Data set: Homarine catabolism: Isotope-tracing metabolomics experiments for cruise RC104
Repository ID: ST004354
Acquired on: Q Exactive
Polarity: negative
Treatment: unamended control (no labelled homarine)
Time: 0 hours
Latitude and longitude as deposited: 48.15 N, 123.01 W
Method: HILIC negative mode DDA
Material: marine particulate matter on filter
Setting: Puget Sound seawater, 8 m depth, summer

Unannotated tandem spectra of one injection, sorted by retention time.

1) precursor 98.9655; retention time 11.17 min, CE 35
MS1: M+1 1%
66.9894 68
82.9528 100

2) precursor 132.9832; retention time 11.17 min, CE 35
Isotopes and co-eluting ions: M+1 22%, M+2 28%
65.0133 1
74.9926 7
91.0287 1
93.0001 3
106.0400 1
132.9833 100

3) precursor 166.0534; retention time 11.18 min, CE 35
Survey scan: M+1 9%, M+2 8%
79.9561 43
80.9639 5
166.0535 100

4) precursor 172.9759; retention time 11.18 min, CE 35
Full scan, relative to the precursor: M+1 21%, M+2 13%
74.9926 53
90.9701 10
111.0803 4
132.0557 9
132.9833 100
154.9465 29
172.9761 95

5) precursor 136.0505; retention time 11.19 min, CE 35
67.0289 43
69.0917 26
72.9250 28
72.9406 27
72.9428 32
77.9644 35
84.8901 29
86.8777 28
106.0396 29
109.0396 42
126.9526 31
136.0507 100

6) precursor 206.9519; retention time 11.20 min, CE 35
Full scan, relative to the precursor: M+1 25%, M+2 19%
74.9926 1
132.9832 7
148.9610 1
206.9518 100

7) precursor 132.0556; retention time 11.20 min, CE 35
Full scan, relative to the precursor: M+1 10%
53.9790 4
64.0180 4
65.0133 11
67.0289 65
73.0044 4
74.9926 37
81.0446 22
91.0290 90
92.9998 4
105.0447 27
132.0557 100

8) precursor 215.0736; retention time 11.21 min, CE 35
65.9570 10
66.9648 23
74.9926 3
92.0493 3
93.0526 4
132.9832 3
138.0387 3
139.0420 2
142.9964 4
143.9997 5
144.0081 5
147.0999 8
148.9609 13
149.1155 11
159.0111 2
174.9403 3
192.9514 2
215.0736 100

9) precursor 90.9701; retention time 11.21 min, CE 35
50.0024 5
59.9660 1
74.9895 11
75.9611 1
77.0408 1
83.9403 1
90.9701 100

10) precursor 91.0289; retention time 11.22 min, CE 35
50.0024 25
59.9661 4
62.9459 3
64.0182 5
71.8847 3
74.9896 52
75.9610 3
91.0289 100

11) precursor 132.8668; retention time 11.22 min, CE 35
65.0132 3
74.9925 28
91.0289 3
93.0000 8
106.0399 3
132.8668 100

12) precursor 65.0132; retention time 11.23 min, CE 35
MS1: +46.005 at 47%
63.9611 1
64.0054 2
64.9691 1
65.0133 100

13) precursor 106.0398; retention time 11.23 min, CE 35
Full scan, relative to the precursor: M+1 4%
59.9953 2
64.0180 10
65.0133 15
103.9192 1
106.0399 100

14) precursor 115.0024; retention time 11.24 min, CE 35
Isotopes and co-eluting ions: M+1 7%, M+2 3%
59.0125 6
71.0126 100
71.0489 4
74.9926 10
115.0023 8

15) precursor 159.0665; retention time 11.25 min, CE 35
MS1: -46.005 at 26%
65.0133 29
74.9925 88
76.9902 23
78.9176 100
93.0527 20
95.0488 6
97.0646 42
106.0398 40
115.0751 40
118.0398 10
119.0478 9
132.0555 26
132.9834 20
134.9811 8
135.9816 24
136.9785 7
140.9646 10
159.0663 67

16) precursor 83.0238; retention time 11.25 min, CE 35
62.9661 1
65.0133 1
66.9580 2
83.0239 100

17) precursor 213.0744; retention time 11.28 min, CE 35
63.9612 10
64.9690 21
65.9684 2
66.9648 1
92.0493 3
93.0527 4
136.0427 2
137.0462 1
141.0006 3
142.0041 5
146.0965 1
147.0998 7
148.1124 1
149.1155 12
156.0114 2
157.0152 2
213.0779 100

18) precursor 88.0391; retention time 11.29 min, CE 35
50.0536 5
50.9913 5
54.0558 5
67.0517 6
72.9507 7
72.9734 6
78.1019 5
88.0391 100

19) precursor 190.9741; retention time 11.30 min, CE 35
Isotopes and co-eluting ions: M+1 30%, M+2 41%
74.9926 1
90.9701 1
132.9833 3
134.9808 1
150.9585 1
164.9386 3
190.9742 100

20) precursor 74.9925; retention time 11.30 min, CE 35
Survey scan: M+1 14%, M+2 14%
74.9926 100

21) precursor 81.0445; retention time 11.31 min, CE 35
64.0180 5
65.0133 19
81.0445 100

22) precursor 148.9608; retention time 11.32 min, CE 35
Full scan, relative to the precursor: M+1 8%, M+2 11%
74.9926 58
148.9609 100

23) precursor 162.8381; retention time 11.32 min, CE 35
62.9890 29
64.0160 29
70.0666 28
83.1016 33
121.0509 100
135.0797 30
153.8777 32

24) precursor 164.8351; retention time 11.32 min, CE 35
75.0075 6
82.0398 18
90.9701 24
121.0283 100
149.0086 24
153.9711 7

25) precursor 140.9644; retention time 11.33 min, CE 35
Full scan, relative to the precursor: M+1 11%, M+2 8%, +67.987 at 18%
63.9612 5
74.9925 100

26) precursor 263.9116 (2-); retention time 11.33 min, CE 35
202.9473 25
215.9373 59
216.4378 22
224.9422 84
224.9534 16
225.4429 30
228.9266 18
237.9203 18
237.9322 100
238.4323 40
246.9375 28
250.9099 24
250.9219 73
251.4222 37
259.4273 17
259.9269 51
263.9114 21
272.4167 16

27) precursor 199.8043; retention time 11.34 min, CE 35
65.0133 11
72.8830 9
74.9926 80
75.9934 24
106.0402 9
133.9841 96
138.9259 8
146.9882 8
158.0714 10
159.9431 9
170.9372 11
172.9756 11
173.0468 12
173.0824 15
173.9768 100
179.9662 9
195.9467 23

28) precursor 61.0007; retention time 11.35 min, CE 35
60.9919 100

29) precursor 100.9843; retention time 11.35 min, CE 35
56.9945 19
58.0286 16
60.9918 8
67.9313 7
74.9925 100
77.9890 7

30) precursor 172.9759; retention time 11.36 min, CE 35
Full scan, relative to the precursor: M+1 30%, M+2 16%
74.9926 42
90.9700 11
132.0557 8
132.9832 92
133.9840 5
154.9464 100
172.9760 82

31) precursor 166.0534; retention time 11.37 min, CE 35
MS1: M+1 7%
79.9562 50
80.9639 3
122.0319 3
154.9679 3
166.0536 100

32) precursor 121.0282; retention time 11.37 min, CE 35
61.9871 13
65.9973 35
72.9048 11
72.9122 10
72.9792 12
87.0196 10
93.0334 60
94.0285 14
121.0284 100

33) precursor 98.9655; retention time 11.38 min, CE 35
57.0332 78
59.9131 100
81.0983 96
96.1029 94

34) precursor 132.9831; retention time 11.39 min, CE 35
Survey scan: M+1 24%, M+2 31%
65.0133 1
74.9926 8
93.0001 3
106.0398 1
132.9833 100

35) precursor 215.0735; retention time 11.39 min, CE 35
65.9570 12
66.9648 24
74.9925 3
92.0493 3
93.0526 4
132.9831 3
138.0385 3
139.0421 2
142.9966 4
143.9998 4
144.0081 5
147.0998 8
148.9609 12
149.1154 14
159.0108 2
174.9404 3
192.9715 2
215.0736 100

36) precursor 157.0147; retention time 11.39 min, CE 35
65.0133 7
74.9926 34
79.9798 5
90.9701 100
92.0493 13
93.0527 53
95.0603 9
115.0290 7
130.0400 20
132.9832 5
133.9841 32
134.9808 6
157.0152 96

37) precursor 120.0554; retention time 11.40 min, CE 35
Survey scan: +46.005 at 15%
61.9871 11
75.0624 2
79.0288 5
120.0555 100

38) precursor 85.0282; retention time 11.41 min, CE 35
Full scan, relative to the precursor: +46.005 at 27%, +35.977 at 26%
56.0440 15
61.0430 12
70.0306 13
71.1004 11
72.9668 14
85.0282 100

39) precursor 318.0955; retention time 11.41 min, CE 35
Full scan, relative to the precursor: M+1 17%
60.9919 13
78.9578 44
124.9999 23
152.9947 18
171.0057 100
197.0213 17
218.9178 16
265.9279 7
265.9434 45
266.9405 7
269.9185 15
291.9081 14
291.9231 18
291.9560 11
295.8973 18
304.8965 9
309.9334 11
309.9540 11

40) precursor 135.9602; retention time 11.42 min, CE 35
61.9872 38
63.9613 24
67.0290 20
75.9935 22
76.9901 21
77.9643 30
78.0600 18
92.0487 22
94.0402 17
96.8862 18
105.0287 16
109.0393 27
118.0399 35
132.8826 18
133.9841 19
135.9601 100

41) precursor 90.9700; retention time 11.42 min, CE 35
50.0024 3
56.9753 1
59.9660 1
70.0244 1
73.0860 1
74.9895 11
90.9701 100

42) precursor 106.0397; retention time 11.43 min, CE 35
59.9953 2
64.0180 11
65.0133 15
103.9190 1
106.0398 100

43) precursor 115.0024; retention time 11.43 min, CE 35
71.0126 100
71.0489 5
74.9926 8
115.0021 9

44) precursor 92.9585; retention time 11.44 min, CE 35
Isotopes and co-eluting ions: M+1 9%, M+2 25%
52.9210 12
64.0032 12
65.0133 87
65.0384 30
65.9974 34
66.0168 14
66.0337 15
66.9465 12
73.0102 96
74.9895 53
76.9864 15
90.9702 28
92.9587 100

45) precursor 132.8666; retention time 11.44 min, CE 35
65.0132 4
74.9925 38
91.0288 3
93.0001 9
106.0399 5
132.8667 100

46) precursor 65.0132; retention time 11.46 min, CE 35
63.9613 1
64.0054 3
64.9690 2
65.0133 100

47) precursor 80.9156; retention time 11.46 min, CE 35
64.0180 2
65.0133 6
80.9156 100

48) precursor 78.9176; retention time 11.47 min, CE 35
61.9629 1
76.9688 1
76.9901 1
78.9176 100

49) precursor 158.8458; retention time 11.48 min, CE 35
65.0132 33
74.9926 88
76.9901 27
78.9176 100
81.0444 6
90.9700 5
91.0289 6
93.0525 17
97.0646 35
106.0399 52
115.0754 38
118.0398 19
119.0478 7
132.0556 37
132.9832 23
134.9807 6
135.9816 24
140.9644 7

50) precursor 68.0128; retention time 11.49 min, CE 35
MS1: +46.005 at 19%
50.0024 34
65.9973 2
68.0129 100

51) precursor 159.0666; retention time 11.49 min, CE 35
61.9872 6
65.0133 38
74.9926 75
76.9902 25
78.9177 100
90.0085 5
91.0291 12
93.0528 15
97.0647 36
106.0399 50
115.0754 21
118.0400 22
119.0478 16
132.0557 38
132.9832 22
135.9816 20
136.9787 6
159.0665 68

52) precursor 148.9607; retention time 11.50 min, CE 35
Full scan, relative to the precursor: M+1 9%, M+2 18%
74.9925 59
148.9608 100

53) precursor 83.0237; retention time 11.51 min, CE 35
51.0530 1
55.0460 1
56.0004 1
65.0133 1
66.9580 2
83.0238 100

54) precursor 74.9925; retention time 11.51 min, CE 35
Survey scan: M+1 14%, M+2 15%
74.9925 100

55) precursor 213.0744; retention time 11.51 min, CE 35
63.9612 9
64.9690 20
65.9684 1
92.0493 3
93.0527 3
136.0427 3
137.0462 2
141.0005 3
142.0040 5
146.0967 1
147.0998 7
148.1121 1
149.1154 11
156.0114 1
157.0152 2
213.0779 100

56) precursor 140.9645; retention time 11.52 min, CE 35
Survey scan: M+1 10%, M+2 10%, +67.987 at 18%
63.9612 7
74.9925 100

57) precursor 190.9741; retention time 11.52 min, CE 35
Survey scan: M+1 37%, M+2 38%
74.9925 1
90.9702 1
132.9832 3
134.9809 1
150.9583 1
164.9386 3
190.9742 100

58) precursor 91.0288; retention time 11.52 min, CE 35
50.0024 29
59.9661 8
64.0178 7
74.9895 85
91.0289 100

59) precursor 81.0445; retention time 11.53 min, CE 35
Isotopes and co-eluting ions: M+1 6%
64.0181 6
65.0133 17
81.0446 100

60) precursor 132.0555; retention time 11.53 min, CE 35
64.0180 7
65.0133 16
66.8900 4
67.0289 60
74.9926 30
81.0445 17
91.0290 100
93.0001 11
105.0446 32
132.0556 92
